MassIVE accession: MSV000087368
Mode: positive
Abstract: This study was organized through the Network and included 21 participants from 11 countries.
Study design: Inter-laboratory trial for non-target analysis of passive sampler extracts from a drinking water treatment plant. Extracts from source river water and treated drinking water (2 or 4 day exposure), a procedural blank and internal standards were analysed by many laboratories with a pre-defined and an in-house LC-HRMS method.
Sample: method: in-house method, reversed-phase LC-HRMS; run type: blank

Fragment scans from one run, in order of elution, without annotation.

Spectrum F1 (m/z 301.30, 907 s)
75.0246 = 567
76.0274 = 42
88.0556 = 31
242.2305 = 204
243.2304 = 43
286.2166 = 999
287.2197 = 299
288.2174 = 69

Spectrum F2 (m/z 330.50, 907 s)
75.0246 = 999
76.0249 = 381
77.0219 = 173
117.0709 = 327
242.2283 = 207
243.2282 = 293
286.2166 = 415
287.2173 = 169
288.2174 = 143
328.2625 = 97

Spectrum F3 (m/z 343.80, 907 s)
75.0246 = 999
76.0261 = 33
117.0709 = 139
230.2083 = 32
242.2283 = 89
286.2166 = 505
287.2197 = 167
288.2198 = 42
288.2246 = 35
328.2650 = 32

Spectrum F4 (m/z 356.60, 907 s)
75.0246 = 999
117.0724 = 439
117.0785 = 119
286.2189 = 857
328.2625 = 162
352.2691 = 164
352.2744 = 281
352.2824 = 416
352.2930 = 198
352.2983 = 166

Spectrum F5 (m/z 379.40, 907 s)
75.0246 = 307
117.0739 = 148
286.2142 = 381
286.2357 = 116
287.2221 = 120
328.2574 = 145
352.2691 = 84
368.2568 = 999
369.2590 = 349
370.2626 = 111

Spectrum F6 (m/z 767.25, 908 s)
117.0724 = 110
286.2166 = 75
286.2213 = 64
328.2625 = 999
329.2650 = 206
330.2691 = 34
346.2747 = 118
347.2755 = 32
368.2541 = 105

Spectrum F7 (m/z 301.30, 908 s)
74.0411 = 31
75.0250 = 739
76.0265 = 42
88.0574 = 37
242.2247 = 187
243.2290 = 57
286.2175 = 999
287.2206 = 305
288.2207 = 75

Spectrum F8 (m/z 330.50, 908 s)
75.0250 = 999
76.0253 = 207
77.0223 = 85
117.0714 = 228
242.2291 = 146
286.2175 = 340
287.2206 = 144
288.2159 = 146
288.2207 = 91
328.2635 = 86

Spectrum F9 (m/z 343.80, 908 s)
75.0250 = 999
76.0265 = 39
117.0729 = 190
230.2112 = 42
242.2291 = 114
286.2175 = 635
287.2206 = 434
288.2159 = 49
288.2207 = 54
288.2255 = 44

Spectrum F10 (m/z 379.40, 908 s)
73.0456 = 131
75.0262 = 572
117.0729 = 342
266.9978 = 164
286.2222 = 928
287.2158 = 316
328.2609 = 321
338.3397 = 146
368.2579 = 999
369.2628 = 301

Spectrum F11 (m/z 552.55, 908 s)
75.0250 = 195
89.0569 = 210
117.0714 = 333
133.0844 = 275
286.2198 = 999
286.2365 = 199
287.2230 = 237
328.2686 = 327
346.2731 = 550
368.2606 = 237

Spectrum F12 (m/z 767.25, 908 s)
117.0714 = 118
286.2198 = 105
328.2635 = 999
329.2686 = 174
330.2650 = 36
338.0518 = 53
340.0491 = 37
346.2809 = 139
352.2861 = 39
368.2579 = 108

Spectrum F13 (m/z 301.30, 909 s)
75.0247 = 811
76.0249 = 47
88.0570 = 51
118.0314 = 32
242.2287 = 235
243.2308 = 59
286.2195 = 999
287.2202 = 328
288.2251 = 69

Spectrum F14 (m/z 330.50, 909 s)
75.0247 = 999
76.0249 = 145
77.0219 = 57
117.0710 = 193
242.2287 = 111
243.2286 = 31
286.2171 = 304
287.2202 = 317
288.2179 = 35
328.2657 = 69

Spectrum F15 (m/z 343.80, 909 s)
75.0247 = 999
76.0237 = 45
117.0725 = 185
230.2108 = 37
242.2309 = 84
286.2171 = 615
287.2226 = 170
288.2131 = 37
328.2708 = 36

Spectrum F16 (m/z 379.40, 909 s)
73.0476 = 141
75.0247 = 504
117.0725 = 414
266.9951 = 238
286.2171 = 999
287.2178 = 300
328.2657 = 499
338.3316 = 279
368.2549 = 800
369.2598 = 334

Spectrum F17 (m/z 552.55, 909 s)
75.0247 = 232
89.0579 = 421
117.0740 = 342
133.0824 = 517
286.2147 = 999
328.2657 = 264
346.2780 = 352
368.2521 = 263
371.2329 = 306
415.2452 = 246

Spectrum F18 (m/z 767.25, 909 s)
184.0736 = 256
328.2657 = 999
329.2708 = 291
336.0471 = 288
338.0489 = 454
340.0461 = 478
346.2754 = 287
368.2549 = 270
393.0526 = 243
446.0514 = 287

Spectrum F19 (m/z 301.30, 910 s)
75.0247 = 695
88.0571 = 39
88.0598 = 39
242.2267 = 190
242.2311 = 232
286.2197 = 999
287.2205 = 271
288.2182 = 82
288.2230 = 83
288.2278 = 54

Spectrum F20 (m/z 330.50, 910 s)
75.0247 = 999
76.0262 = 53
117.0726 = 122
242.2245 = 55
242.2311 = 59
286.2173 = 235
287.2229 = 70
328.2660 = 43

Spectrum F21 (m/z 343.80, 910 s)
75.0247 = 999
76.0262 = 48
77.0220 = 45
117.0726 = 264
230.2089 = 47
242.2267 = 116
286.2197 = 988
287.2205 = 436
288.2134 = 60
328.2685 = 51

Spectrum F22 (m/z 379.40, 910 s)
73.0453 = 278
75.0260 = 618
117.0726 = 254
133.0841 = 148
266.9977 = 287
286.2173 = 999
287.2229 = 333
328.2609 = 290
338.3319 = 337
368.2525 = 544

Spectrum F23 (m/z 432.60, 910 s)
75.0235 = 147
89.0566 = 180
133.0125 = 186
133.0841 = 191
149.0433 = 999
150.0472 = 196
286.2173 = 358
328.2634 = 233
360.2331 = 288
360.2465 = 258

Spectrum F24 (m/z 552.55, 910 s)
89.0593 = 590
117.0711 = 256
133.0858 = 713
177.1098 = 509
286.2221 = 999
327.1960 = 235
328.2558 = 250
328.2685 = 239
346.2783 = 336
371.2278 = 400

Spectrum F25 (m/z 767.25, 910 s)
184.0718 = 503
285.0421 = 346
328.2685 = 496
336.0500 = 610
338.0518 = 999
340.0439 = 771
391.0504 = 438
393.0474 = 406
444.0551 = 355
446.0518 = 363

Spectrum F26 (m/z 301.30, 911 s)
74.0444 = 30
75.0259 = 865
76.0250 = 68
88.0584 = 42
242.2264 = 214
243.2307 = 68
286.2169 = 999
286.2383 = 31
287.2200 = 341
288.2225 = 81

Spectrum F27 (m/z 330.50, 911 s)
75.0247 = 999
76.0250 = 48
117.0710 = 126
242.2286 = 73
286.2169 = 295
287.2152 = 68
287.2200 = 79
328.2654 = 44

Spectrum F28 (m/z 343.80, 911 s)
75.0271 = 982
76.0250 = 50
117.0740 = 219
230.2085 = 60
242.2286 = 165
286.2192 = 999
287.2200 = 245
288.2225 = 56
300.2396 = 49
328.2679 = 46

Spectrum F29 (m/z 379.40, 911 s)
73.0452 = 282
75.0235 = 480
87.0448 = 206
266.9903 = 403
286.2169 = 999
287.2224 = 251
328.2628 = 280
338.3417 = 440
355.0681 = 191
368.2545 = 360

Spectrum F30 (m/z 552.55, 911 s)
89.0592 = 833
117.0710 = 222
133.0856 = 999
177.1134 = 517
283.1776 = 203
286.2169 = 856
327.2006 = 359
346.2724 = 305
371.2217 = 646
415.2448 = 237

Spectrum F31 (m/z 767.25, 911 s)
184.0716 = 349
285.0464 = 312
336.0468 = 401
338.0486 = 999
340.0458 = 684
342.0386 = 342
391.0553 = 355
393.0494 = 404
444.0573 = 375
446.0510 = 341

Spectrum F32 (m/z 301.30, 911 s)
74.0396 = 34
75.0259 = 999
76.0250 = 60
88.0584 = 52
242.2287 = 222
243.2352 = 45
286.2170 = 996
287.2201 = 354
288.2202 = 86

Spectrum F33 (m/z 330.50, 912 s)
75.0247 = 999
76.0262 = 32
117.0726 = 108
242.2287 = 56
286.2194 = 258
287.2201 = 70
287.2249 = 65
328.2630 = 33

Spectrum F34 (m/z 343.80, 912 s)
75.0259 = 841
76.0250 = 113
117.0710 = 230
230.2107 = 52
242.2221 = 93
286.1931 = 33
286.2194 = 999
287.2249 = 237
288.2250 = 54
328.2681 = 54

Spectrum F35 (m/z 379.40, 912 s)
75.0235 = 332
75.0259 = 413
286.2194 = 999
286.2242 = 756
287.2177 = 350
287.2249 = 289
338.3418 = 378
338.3496 = 255
368.2493 = 285
368.2601 = 338

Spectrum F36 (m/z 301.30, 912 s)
74.0410 = 45
75.0249 = 999
76.0252 = 56
77.0221 = 48
88.0559 = 54
242.2262 = 186
243.2283 = 51
286.2166 = 991
287.2174 = 314
288.2175 = 80

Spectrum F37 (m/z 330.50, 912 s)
75.0249 = 999
76.0264 = 41
117.0726 = 127
242.2284 = 84
286.2166 = 328
287.2222 = 104
328.2651 = 44

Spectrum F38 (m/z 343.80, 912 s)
75.0261 = 999
76.0276 = 45
117.0726 = 222
230.2084 = 44
242.2262 = 86
286.2166 = 724
286.2405 = 65
287.2174 = 247
287.2437 = 33
288.2223 = 46

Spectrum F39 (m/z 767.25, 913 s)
184.0716 = 589
336.0516 = 490
338.0482 = 982
340.0455 = 999
342.0434 = 397
391.0492 = 492
393.0433 = 501
444.0536 = 587
446.0473 = 674
448.0425 = 445

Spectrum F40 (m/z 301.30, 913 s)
74.0412 = 50
75.0264 = 874
76.0254 = 62
88.0602 = 44
242.2288 = 259
242.2442 = 61
243.2309 = 51
286.2170 = 999
287.2178 = 794
288.2179 = 98

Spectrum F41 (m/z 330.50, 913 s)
75.0252 = 999
76.0254 = 59
117.0730 = 165
242.2266 = 79
286.2194 = 387
287.2178 = 502
287.2226 = 448
328.2629 = 51

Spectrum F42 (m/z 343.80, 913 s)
75.0264 = 999
76.0279 = 53
77.0200 = 32
117.0745 = 202
230.2109 = 42
242.2288 = 98
286.2170 = 594
286.2433 = 39
287.2178 = 163
300.2250 = 45

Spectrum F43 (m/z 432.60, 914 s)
89.0597 = 246
133.0161 = 226
133.0844 = 213
149.0246 = 150
149.0435 = 999
150.0457 = 186
239.1521 = 159
286.2170 = 324
328.2655 = 242
360.2378 = 240

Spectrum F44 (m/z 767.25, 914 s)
184.0739 = 345
285.0442 = 265
336.0520 = 514
338.0460 = 999
340.0433 = 661
391.0524 = 389
393.0493 = 365
444.0540 = 452
446.0418 = 351
446.0567 = 416

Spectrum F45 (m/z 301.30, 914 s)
75.0262 = 564
242.2290 = 186
243.2311 = 47
243.2355 = 45
286.2197 = 999
287.2180 = 268
287.2228 = 301
288.2086 = 46
288.2181 = 67
288.2229 = 73

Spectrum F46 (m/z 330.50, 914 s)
75.0250 = 999
76.0265 = 39
117.0729 = 125
242.2268 = 49
286.2197 = 264
287.2228 = 68
328.2658 = 48

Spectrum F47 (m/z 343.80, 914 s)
75.0262 = 999
76.0240 = 60
117.0729 = 236
117.0820 = 80
230.2132 = 45
242.2290 = 127
286.2197 = 840
286.2435 = 55
287.2204 = 237
288.2157 = 45

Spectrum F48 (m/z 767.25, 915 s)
336.0524 = 546
338.0490 = 999
340.0437 = 900
342.0416 = 422
391.0557 = 544
393.0526 = 500
444.0517 = 507
446.0514 = 678
497.0532 = 429
499.0521 = 517

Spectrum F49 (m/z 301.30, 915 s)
74.0421 = 36
75.0260 = 612
76.0275 = 43
88.0572 = 43
242.2261 = 178
243.2304 = 55
286.2189 = 999
287.2173 = 299
288.2149 = 71
288.2245 = 65

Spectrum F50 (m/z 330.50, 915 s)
75.0260 = 999
76.0263 = 69
77.0208 = 35
117.0726 = 214
242.2283 = 75
286.2189 = 421
287.2196 = 90
328.2624 = 85

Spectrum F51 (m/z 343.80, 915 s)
75.0260 = 759
76.0263 = 61
117.0726 = 302
118.0728 = 43
230.2104 = 51
242.2283 = 91
286.2189 = 999
287.2292 = 183
288.2173 = 51
300.2343 = 47

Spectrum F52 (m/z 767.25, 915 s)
285.0436 = 383
336.0489 = 471
338.0507 = 999
340.0479 = 661
342.0381 = 340
391.0518 = 346
393.0460 = 343
444.0535 = 382
446.0561 = 438
448.0483 = 310

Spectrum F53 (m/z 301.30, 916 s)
75.0238 = 553
75.0262 = 579
242.2245 = 143
242.2310 = 135
242.2398 = 91
286.2171 = 999
286.2219 = 910
287.2179 = 214
287.2250 = 236
287.2370 = 78

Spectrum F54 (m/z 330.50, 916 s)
75.0250 = 999
76.0253 = 50
117.0713 = 152
242.2267 = 49
286.2171 = 228
287.2155 = 84
328.2631 = 55

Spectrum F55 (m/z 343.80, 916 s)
75.0262 = 999
76.0240 = 56
77.0222 = 45
117.0728 = 280
230.2067 = 71
242.2245 = 102
286.2148 = 769
287.2155 = 236
300.2300 = 61
338.3367 = 45

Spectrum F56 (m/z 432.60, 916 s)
75.0250 = 186
89.0569 = 205
133.0094 = 182
133.0843 = 145
149.0469 = 999
171.1410 = 164
286.2148 = 386
328.2605 = 282
360.2273 = 148
360.2380 = 184

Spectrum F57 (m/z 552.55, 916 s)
89.0609 = 711
133.0843 = 999
177.0461 = 249
177.1118 = 467
283.1755 = 483
286.2100 = 261
286.2219 = 183
327.2008 = 428
371.2301 = 263
415.2421 = 195

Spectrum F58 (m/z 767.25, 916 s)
285.0443 = 356
336.0522 = 532
338.0488 = 999
340.0461 = 741
391.0499 = 426
393.0496 = 450
444.0574 = 483
446.0511 = 544
448.0433 = 298
499.0549 = 365

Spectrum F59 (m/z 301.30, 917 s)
75.0249 = 564
242.2199 = 123
242.2243 = 129
242.2287 = 162
242.2308 = 162
286.2169 = 999
287.2201 = 304
287.2272 = 212
287.2368 = 69
288.2130 = 68

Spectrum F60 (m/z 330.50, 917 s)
75.0249 = 999
76.0251 = 37
117.0727 = 111
242.2287 = 31
286.2193 = 133
287.2177 = 39
287.2248 = 37
328.2629 = 40
328.2680 = 35

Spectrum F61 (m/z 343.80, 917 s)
75.0249 = 999
76.0264 = 54
77.0209 = 60
117.0711 = 202
230.2086 = 59
242.2308 = 94
286.2169 = 744
287.2224 = 206
288.2202 = 49
300.2347 = 43

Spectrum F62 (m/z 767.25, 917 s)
184.0679 = 447
285.0440 = 314
336.0494 = 504
338.0512 = 999
340.0485 = 844
342.0412 = 330
391.0580 = 474
393.0494 = 442
444.0482 = 434
446.0449 = 493

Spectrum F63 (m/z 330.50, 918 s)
75.0263 = 999
76.0265 = 48
117.0713 = 169
242.2266 = 48
286.2194 = 224
287.2249 = 67
328.2655 = 60

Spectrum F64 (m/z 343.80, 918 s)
75.0250 = 999
76.0265 = 83
117.0744 = 240
230.2045 = 60
242.2310 = 110
286.2170 = 924
286.2385 = 130
287.2178 = 170
288.2227 = 49
300.2299 = 66

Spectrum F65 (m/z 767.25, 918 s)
184.0738 = 578
336.0547 = 559
338.0512 = 999
340.0459 = 807
342.0464 = 331
391.0497 = 494
393.0466 = 457
444.0571 = 562
446.0479 = 530
448.0461 = 387

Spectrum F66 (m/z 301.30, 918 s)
75.0249 = 826
75.0274 = 421
75.0310 = 175
242.2266 = 182
242.2353 = 198
286.2099 = 507
286.2194 = 999
287.2130 = 166
287.2178 = 195
287.2226 = 238

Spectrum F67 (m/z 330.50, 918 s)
75.0249 = 999
76.0264 = 47
117.0727 = 137
242.2266 = 34
286.2194 = 139
287.2226 = 42
328.2655 = 42

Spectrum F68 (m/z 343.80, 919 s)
75.0249 = 999
76.0276 = 70
117.0712 = 279
230.2087 = 52
242.2309 = 80
286.2194 = 604
287.2249 = 169
288.2251 = 55
300.2324 = 35
328.2630 = 45

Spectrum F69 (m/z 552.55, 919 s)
89.0581 = 786
133.0842 = 999
177.1080 = 408
283.1731 = 591
284.1804 = 153
286.2147 = 189
327.1982 = 482
371.2245 = 487
501.3830 = 189
540.4460 = 177

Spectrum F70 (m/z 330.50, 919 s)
75.0246 = 999
76.0261 = 49
117.0724 = 175
242.2240 = 38
286.2191 = 211
287.2198 = 66
328.2627 = 62

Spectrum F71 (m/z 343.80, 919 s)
75.0246 = 999
76.0261 = 53
117.0709 = 193
230.2105 = 61
242.2262 = 115
286.2215 = 908
287.2175 = 243
288.2128 = 61
300.2321 = 66
328.2550 = 44

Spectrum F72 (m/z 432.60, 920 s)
89.0565 = 392
133.0123 = 194
133.0855 = 423
149.0430 = 999
149.0551 = 215
171.1369 = 182
239.1495 = 506
286.2167 = 312
328.2627 = 315
360.2296 = 254

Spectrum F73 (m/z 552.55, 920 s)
87.0447 = 151
89.0578 = 765
133.0855 = 999
177.1095 = 498
239.1451 = 151
283.1775 = 606
286.2215 = 151
327.1979 = 438
371.2297 = 476
540.4425 = 178

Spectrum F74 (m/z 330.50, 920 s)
75.0249 = 999
76.0239 = 37
76.0264 = 41
117.0727 = 153
242.2310 = 39
242.2354 = 33
286.2171 = 204
287.2154 = 65
287.2226 = 65
328.2682 = 63

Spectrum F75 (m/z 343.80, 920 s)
75.0249 = 999
76.0276 = 57
77.0221 = 45
117.0712 = 250
242.2288 = 87
286.2218 = 709
287.2059 = 59
287.2226 = 148
288.2155 = 52
300.2398 = 48

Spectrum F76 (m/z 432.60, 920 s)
89.0581 = 337
89.0608 = 480
133.0858 = 412
149.0416 = 999
149.0536 = 330
239.1498 = 612
286.2147 = 249
286.2195 = 249
286.2242 = 223
328.2682 = 374

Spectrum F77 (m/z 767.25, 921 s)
336.0496 = 501
338.0462 = 999
340.0486 = 891
342.0414 = 328
391.0443 = 483
393.0524 = 424
444.0515 = 575
446.0511 = 667
448.0493 = 417
499.0581 = 389

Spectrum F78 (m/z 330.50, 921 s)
75.0258 = 999
76.0273 = 43
117.0723 = 158
242.2303 = 41
286.2187 = 205
287.2170 = 52
328.2647 = 58
328.2775 = 37

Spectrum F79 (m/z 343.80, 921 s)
75.0246 = 999
76.0261 = 71
117.0723 = 198
230.2059 = 36
230.2209 = 36
242.2237 = 66
286.2187 = 591
287.2218 = 147
288.2195 = 34
300.2292 = 34

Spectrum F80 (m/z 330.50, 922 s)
75.0246 = 999
76.0261 = 34
117.0724 = 120
286.2213 = 128
287.2173 = 35
328.2676 = 35

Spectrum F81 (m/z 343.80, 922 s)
75.0259 = 999
76.0261 = 60
117.0754 = 264
230.2125 = 60
230.2211 = 60
242.2283 = 170
286.2165 = 934
286.2476 = 58
287.2245 = 235
288.2198 = 76

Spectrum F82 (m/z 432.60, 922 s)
87.0420 = 188
89.0578 = 442
133.0855 = 595
149.0429 = 999
150.0417 = 189
195.1214 = 201
239.1515 = 532
286.2118 = 298
328.2701 = 285
360.2347 = 242

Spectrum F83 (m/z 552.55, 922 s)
87.0434 = 171
89.0591 = 657
133.0855 = 999
177.1094 = 327
283.1726 = 497
286.2189 = 158
327.2002 = 415
371.2294 = 158
501.3730 = 134
540.4421 = 171

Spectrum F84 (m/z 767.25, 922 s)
184.0733 = 494
285.0413 = 315
336.0490 = 631
338.0482 = 999
340.0507 = 801
342.0486 = 323
391.0493 = 382
393.0462 = 441
444.0537 = 424
446.0564 = 505

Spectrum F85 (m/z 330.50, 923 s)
75.0259 = 999
76.0237 = 43
117.0740 = 163
242.2326 = 42
286.2188 = 182
287.2172 = 43
328.2649 = 56

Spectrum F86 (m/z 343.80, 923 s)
75.0259 = 999
76.0250 = 78
117.0709 = 294
230.2039 = 53
230.2125 = 67
242.2282 = 98
286.2212 = 937
287.2220 = 248
288.2149 = 53
300.2367 = 96

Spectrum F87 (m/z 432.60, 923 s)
89.0579 = 393
89.0605 = 383
89.0645 = 263
133.0855 = 407
149.0430 = 999
149.0499 = 620
239.1471 = 548
286.2236 = 267
328.2623 = 344
328.2674 = 280

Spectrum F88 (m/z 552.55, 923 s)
73.0621 = 165
89.0579 = 998
133.0871 = 999
177.1094 = 612
283.1748 = 816
286.2093 = 248
327.2000 = 568
371.2292 = 182
501.3726 = 264
540.4318 = 249

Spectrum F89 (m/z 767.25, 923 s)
184.0733 = 922
285.0412 = 467
336.0489 = 550
338.0480 = 999
340.0531 = 733
391.0490 = 395
393.0571 = 383
444.0505 = 439
446.0412 = 369
446.0561 = 472

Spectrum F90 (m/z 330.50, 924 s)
75.0261 = 999
76.0263 = 48
117.0741 = 152
242.2282 = 58
286.2163 = 269
287.2195 = 89
328.2647 = 84

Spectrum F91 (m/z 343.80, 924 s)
75.0273 = 999
76.0251 = 70
77.0209 = 55
117.0726 = 259
117.0802 = 65
118.0299 = 46
242.2238 = 85
286.2163 = 738
287.2219 = 216
300.2341 = 75

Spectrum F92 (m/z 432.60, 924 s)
89.0580 = 434
133.0156 = 220
133.0856 = 440
149.0430 = 999
195.1234 = 266
239.1514 = 400
286.2163 = 247
328.2673 = 324
360.2263 = 201
360.2370 = 244

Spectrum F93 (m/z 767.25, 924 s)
184.0752 = 887
285.0459 = 382
336.0513 = 467
338.0504 = 999
340.0399 = 716
391.0432 = 401
393.0457 = 375
393.0569 = 372
444.0472 = 414
446.0528 = 442

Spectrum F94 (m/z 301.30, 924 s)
75.0261 = 591
75.0285 = 417
242.2240 = 133
286.2047 = 266
286.2143 = 999
286.2238 = 969
286.2310 = 404
286.2381 = 125
287.2174 = 266
287.2222 = 166

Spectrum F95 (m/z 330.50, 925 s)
75.0261 = 999
76.0264 = 49
117.0726 = 190
242.2306 = 32
286.2190 = 146
287.2245 = 32
328.2651 = 48

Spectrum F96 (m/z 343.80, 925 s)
71.0841 = 47
75.0273 = 999
76.0251 = 80
117.0742 = 277
230.2127 = 63
242.2240 = 95
286.2190 = 830
287.2270 = 169
288.2271 = 58
300.2418 = 74

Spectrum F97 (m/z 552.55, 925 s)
73.0635 = 317
89.0607 = 697
133.0841 = 999
145.1241 = 251
177.1134 = 382
195.0684 = 180
283.1774 = 702
286.2166 = 221
327.2028 = 385
501.3601 = 223

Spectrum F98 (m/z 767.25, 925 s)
184.0735 = 551
285.0486 = 385
336.0517 = 570
338.0482 = 999
340.0455 = 799
342.0461 = 347
391.0493 = 377
393.0517 = 348
444.0566 = 326
446.0504 = 321

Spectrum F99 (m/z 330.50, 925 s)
75.0259 = 999
76.0262 = 52
77.0207 = 33
117.0724 = 179
242.2237 = 44
286.2187 = 258
287.2171 = 67
328.2673 = 73

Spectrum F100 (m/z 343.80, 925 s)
75.0259 = 999
76.0262 = 94
77.0219 = 51
117.0739 = 266
230.2145 = 51
242.2215 = 94
286.2187 = 881
287.2171 = 200
288.2052 = 58
300.2390 = 86
